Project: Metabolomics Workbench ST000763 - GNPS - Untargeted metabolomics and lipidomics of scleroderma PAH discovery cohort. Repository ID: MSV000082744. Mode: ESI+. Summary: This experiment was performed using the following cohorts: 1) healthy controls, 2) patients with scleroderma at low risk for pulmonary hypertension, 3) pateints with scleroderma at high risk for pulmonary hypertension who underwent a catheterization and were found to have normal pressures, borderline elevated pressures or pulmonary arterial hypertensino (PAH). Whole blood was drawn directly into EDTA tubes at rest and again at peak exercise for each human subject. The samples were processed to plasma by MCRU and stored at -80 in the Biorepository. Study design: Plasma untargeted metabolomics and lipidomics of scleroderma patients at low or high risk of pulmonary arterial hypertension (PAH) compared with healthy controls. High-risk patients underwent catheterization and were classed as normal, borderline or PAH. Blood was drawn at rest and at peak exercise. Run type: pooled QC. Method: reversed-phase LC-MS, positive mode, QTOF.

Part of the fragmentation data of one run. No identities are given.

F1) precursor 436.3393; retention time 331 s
strong (>30%): 149.0236 391.2848 436.3439
medium (5-30%): 88.1138 167.0381 279.1641 419.3199
weak (<5%): 71.0861 89.0647 113.1285 261.1506

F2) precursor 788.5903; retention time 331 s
strong (>30%): 730.5385 788.5877
medium (5-30%): 184.0733
weak (<5%): 599.5048

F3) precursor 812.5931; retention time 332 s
strong (>30%): 754.5392 794.6029 812.5909
medium (5-30%): 184.0728 752.5158
weak (<5%): 569.4500 693.4426 703.4977 703.5080 780.5525

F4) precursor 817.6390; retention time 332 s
strong (>30%): 730.5347
medium (5-30%): 179.1058 184.0736 219.1750 470.2278 744.4558 800.5178 817.6453
weak (<5%): 220.1795 318.1843 526.2902 582.3494 632.3356 688.3981

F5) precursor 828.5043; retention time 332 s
strong (>30%): 810.5953
medium (5-30%): 184.0729 645.4783 769.4659 828.5060

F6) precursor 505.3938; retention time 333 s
strong (>30%): 505.3908
medium (5-30%): 59.0641
weak (<5%): 88.1109 114.0887 115.0907 371.3110 371.3287 487.4203 487.4501

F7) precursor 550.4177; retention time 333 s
strong (>30%): 550.4227
medium (5-30%): 378.4065 396.4213 532.4066
weak (<5%): 88.1121 102.1301 123.0716 155.0088 378.1317 429.3713 445.3614 463.2723 476.3776 476.4068 490.2664 497.4709 507.3857 515.4097 515.4626 519.4100 532.4431 532.4866 533.4708 533.5092

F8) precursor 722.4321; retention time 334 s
strong (>30%): 722.4291
medium (5-30%): 102.1280 664.5279
weak (<5%): 60.0856 101.1073 101.1162 184.0718 185.0795 186.0794 364.2694 539.5135 607.5784 617.1780 621.3146 662.1470 662.2850 662.4812 663.5130 664.5585 687.4947

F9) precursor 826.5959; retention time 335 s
strong (>30%): 808.5837
medium (5-30%): 184.0725 643.4667 767.4572

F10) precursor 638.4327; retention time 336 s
strong (>30%): 621.3105 638.4327
medium (5-30%): 88.1138 509.1834 565.2511
weak (<5%): 279.1167 335.1764 453.1223

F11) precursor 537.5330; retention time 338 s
strong (>30%): 537.5353
medium (5-30%): 59.0629 385.3393 386.3342 519.5131 520.4088
weak (<5%): 83.0842 89.1155 95.0861 151.1466 385.3147 386.3154 386.3569

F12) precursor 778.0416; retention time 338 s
strong (>30%): 595.4693 719.4630
medium (5-30%): 146.9827 573.4869

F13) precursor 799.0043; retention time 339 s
strong (>30%): 184.0757 391.2874 595.4803 778.5181
medium (5-30%): 149.0212 279.1508 778.5363 778.5594

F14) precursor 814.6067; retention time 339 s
strong (>30%): 756.5541 814.6025
medium (5-30%): 184.0737

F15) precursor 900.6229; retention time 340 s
strong (>30%): 900.6128
medium (5-30%): 117.1028 603.5306 632.4843 756.5370 758.5614 778.5496 802.5170 815.5317
weak (<5%): 116.0802 116.1056 184.0766 219.1751 599.5065 601.5316 737.4125 757.5569 757.5860 802.5390 815.5540 822.4863 837.4576 840.4460 840.5156 840.5390 842.5976

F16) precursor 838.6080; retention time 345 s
strong (>30%): 780.5521
medium (5-30%): 184.0732 838.6038

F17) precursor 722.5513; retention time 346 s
strong (>30%): 722.5483
medium (5-30%): 502.4996 520.5120 693.0093
weak (<5%): 184.0742 264.2684 280.2668 346.0074 462.7964 463.2971 503.5003 521.5101 682.4548 693.5087 703.5739

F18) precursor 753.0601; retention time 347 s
strong (>30%): 184.0731 703.5714 725.5579
medium (5-30%): 185.0760 542.4993 619.4560 619.4929 666.4833 704.5680 704.5920 705.5813 706.5352 706.5878 726.5427 726.5676 727.5796 743.4604 744.4727 753.0544
weak (<5%): 542.4794 542.5178 620.4810 707.5309

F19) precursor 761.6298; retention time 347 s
strong (>30%): 703.5739
medium (5-30%): 184.0732 761.6259

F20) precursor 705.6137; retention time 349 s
strong (>30%): 184.0735 185.0765
medium (5-30%): 186.0782 687.5701
weak (<5%): 125.0001

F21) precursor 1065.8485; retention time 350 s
strong (>30%): 703.5743 725.5541 782.5744 806.5712
medium (5-30%): 184.0739 728.4872 783.5647 784.5815 788.5597 804.5339 804.5710 805.5639 806.5464 1048.6962 1065.8635
weak (<5%): 621.3305 666.4496 725.5155 828.5500

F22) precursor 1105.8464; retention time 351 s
strong (>30%): 703.5774 704.5756 725.5529 726.5578 782.5721 1105.8356
medium (5-30%): 184.0703 666.4888 667.4859 705.5773 706.5543 707.5469 728.4967 728.5310 729.5295 729.6038 756.5483 768.5600 778.5149 782.5392 783.5243 783.5690 804.5405 804.5774 805.5495 806.5563
weak (<5%): 704.6045 807.5896

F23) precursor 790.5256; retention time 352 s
strong (>30%): 184.0733 649.5132 703.5759 732.5519 756.5539 757.5536 782.5689
medium (5-30%): 607.4702 731.4636 776.5578 776.5890 780.5574 781.5601 783.5818
weak (<5%): 369.3504 601.5090 647.5058 648.5080 707.5471 788.0394

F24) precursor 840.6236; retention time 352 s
strong (>30%): 782.5678
medium (5-30%): 184.0733 840.6185

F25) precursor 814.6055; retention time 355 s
strong (>30%): 756.5527
medium (5-30%): 184.0735 755.4658 796.6126
weak (<5%): 673.5177

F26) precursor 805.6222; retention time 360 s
strong (>30%): 805.6106
medium (5-30%): 184.0734 746.4768
weak (<5%): 413.2677 414.2689 415.2726 600.5054 621.4897 622.4890 732.5523 745.4733 782.5401 782.5699

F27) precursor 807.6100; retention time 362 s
strong (>30%): 184.0724 185.0751
medium (5-30%): 125.0002 804.9944
weak (<5%): 86.0980 184.9614 497.3430

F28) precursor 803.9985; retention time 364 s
strong (>30%): 184.0734 621.4863 745.4711 782.5665 783.5696 784.5753
medium (5-30%): 185.0764 599.5070 758.5677
weak (<5%): 780.5449

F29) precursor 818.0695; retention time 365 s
strong (>30%): 184.0737 759.5748 760.5775 806.5676 807.5698
medium (5-30%): 185.0768 645.4832 646.4969 717.5792 758.5834 759.4786 769.4833 770.4800 782.5727 783.5699 784.5809 788.0276 804.5491 805.5538 808.5779 809.5724 810.5854
weak (<5%): 622.4814 721.4682 771.4897 782.6016 785.5786 809.6003

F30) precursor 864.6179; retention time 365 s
strong (>30%): 806.5692 864.6288
medium (5-30%): 184.0742 522.5237 540.5361

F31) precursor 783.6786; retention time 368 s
strong (>30%): 184.0727 185.0752
medium (5-30%): 125.0005 781.0714
weak (<5%): 86.0985 184.9618 497.3416

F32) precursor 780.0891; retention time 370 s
strong (>30%): 184.0738 597.4871 721.4761 758.5690 759.5721 760.5736
medium (5-30%): 185.0760 575.5038
weak (<5%): 146.9817 761.5847

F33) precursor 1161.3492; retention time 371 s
strong (>30%): 758.5662 759.5765 780.5500 781.5536 782.5665 783.5766 805.5491 1161.3519
medium (5-30%): 184.0732 760.5761 804.5495 806.5596
weak (<5%): 597.4796 721.4852 722.4889 784.5649

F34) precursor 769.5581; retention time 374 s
strong (>30%): 184.0733 758.5692
medium (5-30%): 185.0763 586.4859 597.4853 600.5066 710.4830 721.4748 759.5693
weak (<5%): 710.4602 751.5423

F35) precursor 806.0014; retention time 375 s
strong (>30%): 184.0731 623.5001 747.4907 784.5840 785.5874 786.5914
medium (5-30%): 185.0765 601.5197
weak (<5%): 146.9817

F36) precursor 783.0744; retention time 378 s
strong (>30%): 184.0734
medium (5-30%): 185.0765 758.5684 781.5576
weak (<5%): 759.5766 780.5532

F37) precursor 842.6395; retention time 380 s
strong (>30%): 784.5848
medium (5-30%): 184.0735 842.6335

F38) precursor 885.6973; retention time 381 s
strong (>30%): 784.5857
medium (5-30%): 184.0737 785.5884 885.6884

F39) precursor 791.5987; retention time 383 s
strong (>30%): 650.5197
medium (5-30%): 184.0729 649.5156
weak (<5%): 758.5674 782.5685 784.5804

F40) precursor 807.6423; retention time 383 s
strong (>30%): 184.0729 624.5024 748.4927 784.5783
medium (5-30%): 146.9816 602.5217 623.4993 647.4973 747.4908 771.4941 785.5845

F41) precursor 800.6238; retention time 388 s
strong (>30%): 742.5734 800.6125
medium (5-30%): 184.0739 772.5839 773.5869

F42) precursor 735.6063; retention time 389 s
strong (>30%): 184.0732 185.0764
medium (5-30%): 733.2234
weak (<5%): 125.0002

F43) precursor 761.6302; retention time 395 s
strong (>30%): 184.0725 185.0749
medium (5-30%): 125.0002 184.8567 184.9612 759.1580
weak (<5%): 86.0980 496.3408 497.3429

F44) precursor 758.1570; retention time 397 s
strong (>30%): 184.0738
medium (5-30%): 185.0769
weak (<5%): 740.6122

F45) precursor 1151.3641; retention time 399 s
strong (>30%): 760.5842 782.5706 1151.3738
medium (5-30%): 184.0752 758.5840 759.6378 760.5359 761.5934 781.6315 782.5063 783.5793 794.6158 795.6143 798.5850
weak (<5%): 723.4659 723.5027 758.6423 761.5620 762.5909 768.5956 779.5869 780.5921 783.5573 857.5859

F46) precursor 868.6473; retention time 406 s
strong (>30%): 810.5991
medium (5-30%): 184.0728 868.6542

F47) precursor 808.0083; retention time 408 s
strong (>30%): 184.0735 749.5099 786.5995 787.6047 788.6072
medium (5-30%): 185.0762 603.5339 625.5160

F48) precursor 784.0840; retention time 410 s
strong (>30%): 184.0732
medium (5-30%): 185.0775
weak (<5%): 124.9996

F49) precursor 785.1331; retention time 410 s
strong (>30%): 184.0732
medium (5-30%): 185.0759 760.5812 783.5800
weak (<5%): 186.0770 761.5807 782.5619

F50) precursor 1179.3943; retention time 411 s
strong (>30%): 786.6000
medium (5-30%): 184.0722 721.5945 744.5835 750.5399 766.5689 775.5960 787.6094 794.6143 796.5735 808.5791 809.5564 809.6017 810.6068 816.5639 817.5816 831.6372 834.5919
weak (<5%): 742.5842 774.5901 796.6038 812.6165 858.5873

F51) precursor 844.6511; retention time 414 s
strong (>30%): 786.5993 844.6440
medium (5-30%): 184.0738 788.6079
